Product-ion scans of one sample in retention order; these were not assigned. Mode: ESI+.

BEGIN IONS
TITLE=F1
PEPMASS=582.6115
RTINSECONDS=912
272.1300 315
273.0818 72
302.0701 197
303.2366 82
327.2245 53
371.1333 61
380.1790 66
445.4082 220
446.4157 77
447.5193 69
469.2845 56
490.3890 60
492.3657 80
508.4556 60
509.4750 80
514.7302 53
522.4504 55
541.9282 60
547.3734 67
548.3108 57
551.2456 86
552.3113 999
553.3823 304
563.2363 59
563.4277 68
564.4570 157
566.2643 55
580.4210 74
END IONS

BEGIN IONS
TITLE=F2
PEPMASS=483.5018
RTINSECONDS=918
216.9908 232
283.1905 948
284.1597 220
296.1778 177
309.1156 228
316.2114 198
355.2852 182
369.1831 276
369.4026 212
370.3345 232
407.2256 250
409.2500 274
424.1156 376
433.3937 208
436.0401 300
436.6989 216
437.2767 313
439.2146 181
448.2589 336
459.3029 254
463.4803 426
464.2541 306
465.0748 999
465.2860 596
465.5664 204
466.3079 718
467.2351 291
481.4309 195
END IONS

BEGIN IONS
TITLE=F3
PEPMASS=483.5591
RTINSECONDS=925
215.0399 100
217.0475 116
227.1086 153
283.1249 918
309.2877 112
324.9645 140
327.0912 101
355.1822 195
356.1833 357
369.1371 132
395.0222 102
435.0010 273
435.3765 195
435.8740 294
436.1748 759
436.7697 184
437.2501 288
452.3524 298
454.2417 101
463.3607 266
463.9995 179
464.4285 230
465.3142 999
466.1742 491
466.3777 240
467.2330 182
472.7749 108
481.2794 228
END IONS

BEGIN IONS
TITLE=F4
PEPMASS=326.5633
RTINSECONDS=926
186.2145 999
187.2260 150
END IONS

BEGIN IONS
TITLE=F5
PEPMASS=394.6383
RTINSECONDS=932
134.0788 999
135.0836 92
282.1273 55
322.2399 252
323.2340 369
324.2837 64
END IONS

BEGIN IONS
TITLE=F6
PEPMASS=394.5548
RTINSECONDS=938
134.0987 749
135.1226 56
171.0600 46
199.0826 96
211.0491 74
225.0865 41
251.1334 85
253.1587 60
267.1515 264
268.1497 999
269.1293 544
270.1141 96
282.2238 78
283.2188 69
291.2675 51
308.2191 51
309.1494 51
322.1867 143
323.2079 275
324.2322 59
335.2216 184
336.2882 44
375.3328 62
END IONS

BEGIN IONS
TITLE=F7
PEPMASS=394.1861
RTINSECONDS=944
134.0988 999
135.1066 116
199.0904 86
251.1580 68
252.1646 57
267.1014 104
268.0970 504
269.1210 189
282.1427 75
308.1805 50
309.1798 58
322.2174 328
323.1755 279
324.1754 77
335.2024 69
336.2723 141
END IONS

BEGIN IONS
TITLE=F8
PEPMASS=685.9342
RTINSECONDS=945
233.0218 311
358.1468 213
376.0225 270
402.2092 297
406.1781 405
407.0218 160
410.3032 209
427.1782 362
428.3515 310
467.6781 260
513.3344 915
515.3513 379
515.6224 352
555.8895 167
612.3075 367
615.4679 999
616.6349 489
617.5222 280
640.5477 367
641.2708 180
642.2724 443
649.3166 823
665.7720 876
666.4275 151
668.3983 480
679.3657 377
680.4727 431
683.4603 263
END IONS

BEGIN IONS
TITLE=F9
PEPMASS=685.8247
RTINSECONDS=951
405.2096 212
414.2093 384
431.1830 999
433.2726 483
442.1469 261
459.1781 195
467.2683 652
489.3196 925
515.2991 966
515.4836 505
527.1515 348
547.3342 154
599.2719 115
615.6154 311
616.3580 459
616.4787 111
616.6863 192
634.1794 632
639.5878 235
640.2704 128
640.4733 130
641.2408 300
641.6808 236
648.2723 291
648.5635 148
658.4284 422
668.2156 310
668.4717 117
END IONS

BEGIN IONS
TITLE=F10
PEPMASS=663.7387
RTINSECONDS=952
336.1042 43
495.2487 267
496.2729 117
549.3320 49
551.3249 871
552.2556 302
607.3329 999
608.3135 302
END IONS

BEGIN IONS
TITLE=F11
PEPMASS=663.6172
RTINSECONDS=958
218.1622 41
336.1717 308
405.2756 71
449.2826 98
489.3211 56
490.3721 69
495.2624 309
496.2172 219
497.3454 44
549.3187 370
550.3591 106
551.2875 879
552.2965 405
553.3379 41
607.3516 999
608.2859 217
609.2454 55
END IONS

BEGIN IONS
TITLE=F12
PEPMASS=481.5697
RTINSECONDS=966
283.1052 53
325.1419 172
326.1931 50
355.1814 999
356.1831 227
453.2552 62
END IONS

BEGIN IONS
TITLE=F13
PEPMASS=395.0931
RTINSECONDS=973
134.0756 999
198.1380 104
199.0554 101
213.1043 96
241.1163 88
250.9798 101
251.2406 104
252.1188 93
267.1726 184
268.1584 370
269.1487 591
282.1523 520
283.1808 189
291.1431 92
293.2306 238
307.1451 88
311.1696 467
322.2963 366
323.2344 653
324.2473 109
325.1534 114
338.3377 86
348.1814 108
365.2993 95
375.3057 278
376.3342 112
377.2795 577
378.1543 92
END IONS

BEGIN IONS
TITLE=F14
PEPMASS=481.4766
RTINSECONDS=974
177.1192 85
188.8748 53
210.0434 89
211.1024 58
226.2088 107
238.0793 76
239.1396 300
254.0633 54
281.1572 81
283.1293 783
325.1683 163
338.2731 92
339.3109 80
355.1660 999
356.1765 230
406.2798 57
407.2708 86
421.2979 51
434.9941 91
437.3886 87
453.2905 140
461.3697 75
462.4186 123
463.2969 110
464.3774 245
464.9458 87
465.2386 173
465.3937 69
END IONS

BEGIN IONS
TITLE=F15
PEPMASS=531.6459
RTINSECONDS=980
163.0216 78
171.0422 97
195.0421 404
203.0917 77
229.1152 210
251.0799 171
263.1476 82
277.2318 76
305.1288 80
349.1766 999
350.0586 173
359.2070 171
363.2312 132
395.3806 104
396.2721 126
407.2530 87
421.2744 163
443.1837 109
462.9588 110
471.3056 141
481.4175 102
485.1610 77
487.3858 122
512.2910 222
512.5330 119
513.3376 120
514.2693 191
515.3325 291
END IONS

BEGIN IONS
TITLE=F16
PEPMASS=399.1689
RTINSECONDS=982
142.0536 270
177.2082 255
199.0220 171
217.0743 999
239.9239 318
255.0239 161
271.0346 262
274.0219 184
284.2203 258
285.2885 379
311.2679 210
312.2243 154
313.2628 358
315.2556 172
316.1469 343
325.9992 155
327.1464 365
327.2918 238
337.1231 215
339.2577 779
353.0706 212
355.1333 265
379.3771 267
380.3178 523
381.1776 176
381.4000 210
382.2455 373
388.2321 170
END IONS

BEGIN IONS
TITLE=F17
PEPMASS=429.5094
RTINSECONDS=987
135.0144 133
148.9749 111
163.1069 131
165.0671 343
199.0872 135
205.1391 115
261.0905 999
284.1388 108
301.0963 104
308.1702 184
309.2265 297
311.3040 433
327.1569 130
342.3346 249
357.1338 121
362.8133 133
367.3933 125
371.2590 124
384.3367 106
387.1639 139
388.1989 149
393.3235 103
401.3756 203
410.4536 344
411.2326 431
412.3777 500
413.3081 128
427.3211 186
END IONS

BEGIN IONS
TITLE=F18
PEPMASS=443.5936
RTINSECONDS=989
172.9960 66
177.1437 70
202.1421 81
261.1404 999
262.0612 107
283.1338 77
294.2410 65
306.7785 217
308.7922 74
311.3151 65
315.1474 71
316.2434 67
327.2307 85
334.9922 64
360.3428 65
385.2116 72
396.3691 93
397.1295 213
398.3398 81
400.3384 85
407.1947 97
420.1341 65
423.3189 93
424.3214 207
425.4188 200
426.3828 510
427.3027 251
441.3525 119
END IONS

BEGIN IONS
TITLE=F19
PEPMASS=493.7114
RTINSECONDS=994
269.1072 120
381.2673 999
382.2438 200
END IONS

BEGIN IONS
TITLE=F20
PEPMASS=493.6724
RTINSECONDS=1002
269.0771 111
381.2249 999
382.2849 232
END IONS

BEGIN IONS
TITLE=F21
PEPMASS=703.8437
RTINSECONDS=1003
263.0754 171
419.1439 357
420.1801 107
421.2408 49
531.4294 49
569.3257 999
570.3217 252
END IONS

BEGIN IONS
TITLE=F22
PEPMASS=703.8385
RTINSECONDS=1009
263.0513 188
349.9680 118
419.1567 579
420.0750 380
420.2361 102
437.2390 113
461.0912 123
495.2096 97
517.3336 93
531.3746 257
554.7430 129
561.2947 121
569.2736 999
570.2664 184
588.3031 121
603.3657 120
603.9288 96
633.4594 200
635.5187 330
641.9280 98
645.3977 128
647.8043 148
667.4603 231
680.1509 94
684.5680 174
686.2410 140
687.3868 204
688.4909 229
END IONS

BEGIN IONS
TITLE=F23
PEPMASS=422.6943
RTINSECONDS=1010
134.0685 401
148.0750 114
195.0923 76
296.2413 107
322.2780 56
336.2505 999
337.2372 323
338.2407 56
350.3068 96
351.2436 74
377.2534 49
END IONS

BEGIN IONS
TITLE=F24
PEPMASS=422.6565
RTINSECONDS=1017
134.1017 237
148.0959 144
195.0206 46
296.1935 72
322.2952 109
323.2518 46
336.2518 999
337.2670 340
350.2481 148
351.2383 85
END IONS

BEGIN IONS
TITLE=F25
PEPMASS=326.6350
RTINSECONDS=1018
158.9047 47
186.2172 999
187.1649 129
269.0981 59
307.2114 52
308.2462 58
END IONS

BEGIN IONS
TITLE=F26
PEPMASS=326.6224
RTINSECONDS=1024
186.1995 999
187.1970 109
END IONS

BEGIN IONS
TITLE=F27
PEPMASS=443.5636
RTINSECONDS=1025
226.8817 83
232.1354 48
261.1117 999
262.0862 82
271.0817 169
274.9996 52
292.1781 49
306.8258 192
308.7488 94
314.1459 61
325.2938 85
330.2434 49
347.1968 47
371.2996 65
374.0202 61
383.1098 57
398.2556 53
399.2144 53
407.3051 56
424.2468 127
424.4487 144
425.2918 185
426.4250 258
426.9230 83
427.1340 69
427.4076 59
434.1156 78
441.3198 90
END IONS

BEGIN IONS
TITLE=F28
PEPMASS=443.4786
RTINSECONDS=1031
185.0493 77
199.1937 74
203.1034 75
261.0975 999
262.0909 167
269.0844 72
277.2094 81
308.8164 207
315.1096 143
328.2715 78
337.0844 120
341.0712 75
374.8686 138
385.1718 122
386.1898 175
398.1360 87
399.1005 173
399.8127 110
415.1520 122
420.3371 96
423.3446 130
424.4546 300
425.2528 205
425.4492 128
426.3142 125
426.8675 98
427.2361 167
441.3840 111
END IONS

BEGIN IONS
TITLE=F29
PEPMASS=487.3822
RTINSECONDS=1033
147.0779 87
163.0709 117
175.1256 78
191.0828 77
215.1141 89
245.1188 83
271.1072 93
305.1356 999
306.0726 74
315.0453 79
337.2391 81
346.2957 73
372.1834 73
377.1021 80
386.3165 83
402.1520 114
429.2509 150
437.4064 116
439.4785 81
441.1975 157
443.0812 134
467.3130 192
468.3790 99
469.3547 124
470.4172 339
471.2605 132
471.4512 140
485.2830 99
END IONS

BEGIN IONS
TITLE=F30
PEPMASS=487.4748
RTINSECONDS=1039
161.0413 79
173.1496 112
176.0424 84
188.9735 146
203.0544 134
275.1544 132
305.1040 999
306.1381 98
315.1374 172
316.2865 86
336.1070 174
351.1410 85
367.1876 110
415.0138 89
420.7435 86
437.4609 98
439.3872 132
441.1785 166
442.3507 80
443.2412 151
445.2094 79
467.3781 78
468.3785 223
469.3525 213
470.3810 103
471.2226 221
477.3474 92
485.2821 159
END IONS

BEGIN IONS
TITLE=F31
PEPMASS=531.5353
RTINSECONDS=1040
246.1106 111
263.1768 115
297.2279 114
343.2852 216
345.3111 123
349.1130 999
351.2527 107
394.9635 116
403.2943 140
405.3440 133
427.1560 102
445.2371 116
457.3426 102
463.1336 129
471.3011 192
472.4002 107
473.3380 206
484.3876 115
485.3382 141
487.2062 136
488.1916 103
499.1953 127
511.3197 150
512.4023 322
513.3464 400
513.6062 112
514.4471 124
529.3768 220
END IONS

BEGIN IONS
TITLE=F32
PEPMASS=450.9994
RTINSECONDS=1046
134.1230 316
135.0916 109
190.1349 613
191.1617 85
210.1900 88
239.1135 360
250.0804 71
266.1086 67
306.1829 322
310.3289 116
312.3451 619
322.2054 999
323.2195 211
324.2195 58
326.2486 64
338.2714 72
339.1694 69
378.2703 174
379.2602 78
380.2133 91
391.2102 89
394.2845 67
399.3592 63
401.4454 124
407.1985 88
431.2154 61
432.4865 68
433.4342 58
END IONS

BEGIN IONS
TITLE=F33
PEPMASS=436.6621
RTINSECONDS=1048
134.1084 267
148.1003 106
195.0701 399
239.0618 122
322.2258 136
323.2379 91
336.2322 770
337.2374 208
338.2995 294
339.3909 67
350.2733 902
351.2717 267
352.2481 95
364.2939 123
365.2350 109
368.4520 176
388.3943 172
390.3496 138
391.2225 186
405.4426 79
406.4790 361
407.3626 64
408.3405 225
409.3371 93
417.4376 73
418.3717 999
419.3786 290
420.3123 72
END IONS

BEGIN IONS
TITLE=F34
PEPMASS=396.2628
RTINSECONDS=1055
134.0887 534
135.1304 127
142.8190 95
175.0584 77
186.1056 86
195.0334 113
212.1470 93
227.0116 92
266.1715 94
269.0068 88
269.1726 82
282.2714 80
284.1888 125
285.3011 91
311.0213 258
322.2354 167
323.2614 288
325.2861 96
340.3600 999
340.9773 74
341.4021 196
348.1990 111
349.1449 135
350.1769 92
351.1931 215
377.3048 570
378.0481 219
394.3339 224
END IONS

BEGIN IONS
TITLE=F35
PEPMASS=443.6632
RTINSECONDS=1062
202.8772 108
226.8529 319
232.1024 90
260.7672 112
261.0972 999
262.7834 84
273.1840 80
294.9281 83
306.7746 620
308.8160 445
311.0961 86
316.1975 171
317.1807 82
357.2882 77
374.8726 111
379.7188 112
397.1268 92
399.1477 222
413.4484 82
413.8117 82
415.2201 133
419.9905 134
423.2645 97
425.0439 120
425.2782 209
426.0988 131
426.3643 99
427.2697 149
END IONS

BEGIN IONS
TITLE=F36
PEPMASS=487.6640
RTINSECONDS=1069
175.0091 111
189.0301 92
216.9582 113
271.1740 113
274.8795 131
292.3086 139
305.1174 999
315.1386 103
326.3029 101
336.0526 158
337.0721 174
339.0844 126
344.2317 95
345.2377 174
346.0956 163
351.3364 157
373.2516 115
420.6744 130
440.8026 165
442.4172 90
444.2535 158
449.1797 126
451.3754 106
466.1939 102
469.3136 117
470.1958 138
476.1787 122
478.2085 96
END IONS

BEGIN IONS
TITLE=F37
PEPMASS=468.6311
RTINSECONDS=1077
299.2275 278
326.1266 480
327.1839 590
327.7374 271
328.1564 438
335.0666 565
336.1438 287
337.1055 580
338.0319 405
339.1730 999
341.1755 531
342.0760 263
376.7677 299
384.1667 263
398.2419 346
405.2208 711
411.1994 262
412.6994 359
413.7682 416
419.2533 264
420.2225 479
421.1995 461
431.8332 272
432.2197 452
432.7422 446
433.2563 250
434.3296 420
434.7144 264
END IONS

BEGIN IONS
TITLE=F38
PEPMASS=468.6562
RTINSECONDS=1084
299.2240 779
299.7358 175
311.0760 179
326.1194 301
327.1742 437
329.2244 177
335.1369 502
337.1265 999
339.1516 691
340.1920 294
341.1013 180
377.2213 194
384.2093 208
385.2440 188
391.2580 208
411.2074 171
412.2249 245
418.7875 170
419.2832 191
420.2176 170
426.1789 435
427.2740 215
432.2856 399
432.8437 196
433.2966 436
434.7387 210
440.3817 208
451.2389 185
END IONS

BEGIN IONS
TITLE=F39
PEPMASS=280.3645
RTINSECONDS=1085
120.0570 43
153.0370 128
180.0423 999
181.0346 51
182.0417 190
230.0914 41
231.0627 43
248.0238 42
249.0822 71
252.0784 59
END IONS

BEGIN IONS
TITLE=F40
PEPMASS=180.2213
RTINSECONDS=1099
120.0898 622
147.9760 477
150.9277 100
152.9641 999
155.9031 334
156.9230 69
160.0805 140
160.8697 374
178.0531 241
END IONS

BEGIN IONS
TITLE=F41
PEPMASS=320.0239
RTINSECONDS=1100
150.0530 42
161.9898 270
189.9668 142
272.0560 76
290.0562 999
291.1338 101
300.1087 46
301.0492 54
END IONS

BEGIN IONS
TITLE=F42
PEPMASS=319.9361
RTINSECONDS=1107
161.9463 233
189.9794 169
191.9761 68
272.0552 60
290.0729 999
291.0250 76
299.8564 52
301.1273 41
END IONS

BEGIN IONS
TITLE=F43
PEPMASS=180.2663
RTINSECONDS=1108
120.0099 153
138.9883 70
148.1803 117
149.9904 147
153.0732 999
155.9384 73
159.9162 379
160.8955 279
161.9901 89
178.0458 233
END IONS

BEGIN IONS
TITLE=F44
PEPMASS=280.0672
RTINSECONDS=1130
148.0521 62
153.0502 101
180.0365 999
182.0210 117
230.1031 43
249.0786 67
252.1113 50
END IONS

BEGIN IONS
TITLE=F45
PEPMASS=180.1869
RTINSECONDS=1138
120.0411 136
122.9594 73
146.9279 87
148.0605 408
148.9595 107
152.9377 250
158.8806 80
159.9302 999
160.8669 167
161.8996 94
163.8756 58
END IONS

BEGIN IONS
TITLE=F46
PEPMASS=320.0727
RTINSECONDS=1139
162.0274 304
189.9866 236
191.9707 118
272.1013 109
288.1087 83
289.0105 46
290.1027 999
291.0782 78
292.9033 58
295.7912 48
297.8044 42
END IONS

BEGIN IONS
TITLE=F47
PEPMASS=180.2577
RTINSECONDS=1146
120.0554 428
138.9903 69
148.1061 208
149.0835 74
150.0842 87
153.0048 926
158.8933 330
159.8998 999
160.8689 203
161.8258 213
164.0519 41
165.0341 51
177.9993 183
END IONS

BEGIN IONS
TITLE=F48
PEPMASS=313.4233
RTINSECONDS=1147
103.0986 387
109.9906 109
117.1057 358
121.1475 111
123.0740 864
125.0222 109
131.0983 182
137.0146 158
148.8683 156
151.1439 149
171.0845 198
185.0716 207
221.2297 153
231.0273 233
239.1983 371
243.1941 170
253.0723 112
257.2452 999
258.2600 169
276.7801 146
293.9919 127
294.2455 156
295.1226 127
296.2379 257
296.6932 130
298.9599 133
310.7411 135
END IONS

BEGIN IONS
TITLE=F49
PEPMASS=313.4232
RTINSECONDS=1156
100.0248 298
103.1069 221
109.1088 925
123.0787 513
131.0018 185
137.1097 275
144.9906 192
151.1409 200
163.1471 167
175.9901 164
177.0846 237
187.1400 791
208.8970 121
219.2403 134
237.1207 185
239.2084 351
256.8344 238
257.1667 999
258.0812 297
267.2403 198
271.1533 266
272.2649 484
284.0867 244
285.3015 129
294.0795 396
295.0770 959
295.9188 383
302.7725 223
END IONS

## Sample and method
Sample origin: Fungi
Instrument: amaZon X
Preparation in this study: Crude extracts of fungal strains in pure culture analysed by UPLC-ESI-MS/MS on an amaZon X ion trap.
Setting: root endosphere isolate
Method: UPLC-ESI-MS/MS, amaZon X
Material: crude extract of pure fungal culture
Data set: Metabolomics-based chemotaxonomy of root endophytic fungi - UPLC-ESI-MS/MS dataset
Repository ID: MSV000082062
